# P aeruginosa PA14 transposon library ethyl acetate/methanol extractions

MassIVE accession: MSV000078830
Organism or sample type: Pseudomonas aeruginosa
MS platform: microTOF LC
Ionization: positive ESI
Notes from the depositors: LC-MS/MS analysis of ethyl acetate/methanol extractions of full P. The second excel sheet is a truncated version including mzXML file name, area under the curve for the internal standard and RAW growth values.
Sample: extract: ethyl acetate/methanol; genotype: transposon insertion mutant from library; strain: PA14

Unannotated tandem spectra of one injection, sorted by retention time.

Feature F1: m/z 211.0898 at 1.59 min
MEDIUM, 4-15%	70.068 / 84.954 / 93.015 / 119.061 / 124.975 / 132.041 / 139.015 / 154.064 / 156.981 / 167.056 / 169.073 / 174.991 / 179.062 / 182.077 / 188.979 / 195.064 / 197.072 / 201.083
STRONG, 15-50%	183.090 / 196.063
VERY STRONG, above 50% of base peak	168.073 / 211.086

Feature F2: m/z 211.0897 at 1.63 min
MEDIUM, 4-15%	114.093 / 120.044 / 120.960 / 124.086 / 142.045 / 154.072 / 166.069 / 167.061 / 167.147 / 167.906 / 169.064 / 181.080 / 182.082 / 184.104 / 193.066 / 194.113
STRONG, 15-50%	183.091 / 196.063 / 197.066
VERY STRONG, above 50% of base peak	168.068 / 211.089

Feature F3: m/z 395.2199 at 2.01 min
MEDIUM, 4-15%	70.066 / 176.086 / 181.096 / 183.155 / 199.106 / 211.145 / 221.104 / 235.120 / 238.129 / 267.126 / 300.151 / 314.170 / 334.194 / 339.204 / 345.177
STRONG, 15-50%	249.102 / 328.140 / 363.174
VERY STRONG, above 50% of base peak	110.073 / 155.093 / 217.117 / 266.126

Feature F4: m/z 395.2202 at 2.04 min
MEDIUM, 4-15%	84.081 / 101.070 / 123.063 / 225.137 / 267.136 / 300.145 / 311.211 / 314.181 / 317.173 / 323.187 / 339.204
STRONG, 15-50%	70.066 / 217.120 / 218.125 / 221.102 / 235.125 / 249.099 / 328.132 / 363.176
VERY STRONG, above 50% of base peak	110.073 / 155.092 / 266.125

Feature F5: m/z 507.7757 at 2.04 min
MEDIUM, 4-15%	197.126 / 218.122 / 221.102 / 264.136 / 272.134 / 300.157 / 315.173 / 346.146 / 446.222 / 476.237 / 477.256
STRONG, 15-50%	110.073 / 208.104 / 237.119 / 266.125 / 293.196 / 314.173 / 345.171 / 363.180 / 473.224 / 474.215
VERY STRONG, above 50% of base peak	217.118

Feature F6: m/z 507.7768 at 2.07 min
MEDIUM, 4-15%	70.067 / 155.092 / 218.122 / 235.120 / 237.118 / 249.096 / 300.150 / 315.175 / 328.180 / 475.218
STRONG, 15-50%	110.073 / 191.084 / 208.110 / 246.122 / 266.126 / 345.170 / 346.155 / 363.181 / 473.225 / 474.210
VERY STRONG, above 50% of base peak	217.119 / 314.172

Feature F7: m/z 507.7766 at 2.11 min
MEDIUM, 4-15%	98.061 / 246.121 / 286.143 / 300.143 / 327.159 / 364.169
STRONG, 15-50%	110.074 / 155.095 / 191.079 / 208.107 / 209.091 / 235.121 / 237.115 / 266.123 / 314.172 / 318.154 / 345.166 / 346.151 / 363.177 / 491.232
VERY STRONG, above 50% of base peak	217.120 / 474.210

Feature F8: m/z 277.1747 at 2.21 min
MEDIUM, 4-15%	68.045 / 98.061 / 148.076 / 167.152 / 184.151 / 194.121 / 228.105 / 245.136 / 264.210
STRONG, 15-50%	84.046 / 86.098 / 130.052 / 131.051 / 142.114 / 147.076 / 197.128 / 227.099 / 244.132
VERY STRONG, above 50% of base peak	70.066 / 169.133 / 183.151 / 211.144

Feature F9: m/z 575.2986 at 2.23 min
MEDIUM, 4-15%	70.068 / 98.061 / 121.087 / 195.113 / 198.130 / 211.138 / 216.100 / 218.143 / 229.147 / 246.771 / 314.145 / 323.171 / 470.255
STRONG, 15-50%	120.082 / 234.110 / 244.131 / 245.128 / 429.217
VERY STRONG, above 50% of base peak	217.131 / 226.121 / 331.162 / 428.218

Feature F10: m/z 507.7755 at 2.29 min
STRONG, 15-50%	110.074 / 155.094 / 159.089 / 180.113 / 183.147 / 191.086 / 209.096 / 218.120 / 223.120 / 237.119 / 266.124 / 328.185 / 329.181 / 345.171 / 346.155 / 363.175 / 364.186 / 474.213 / 491.231 / 492.242
VERY STRONG, above 50% of base peak	217.121 / 314.173

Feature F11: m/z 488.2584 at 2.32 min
MEDIUM, 4-15%	116.076 / 147.082 / 148.087 / 169.128 / 195.118 / 197.135 / 211.150 / 233.126 / 234.131 / 246.127 / 263.146 / 266.098 / 342.186 / 376.178
STRONG, 15-50%	70.068 / 120.086 / 183.148 / 217.135 / 245.123 / 261.122
VERY STRONG, above 50% of base peak	244.130 / 341.183

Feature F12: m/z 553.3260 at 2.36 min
MEDIUM, 4-15%	133.064 / 197.127 / 199.178 / 209.098 / 231.116 / 245.121 / 308.167 / 326.189 / 327.189 / 343.200 / 440.243 / 441.243 / 553.323
STRONG, 15-50%	183.150 / 211.144 / 212.106 / 213.094 / 244.132 / 309.145 / 325.188
VERY STRONG, above 50% of base peak	229.156 / 230.115
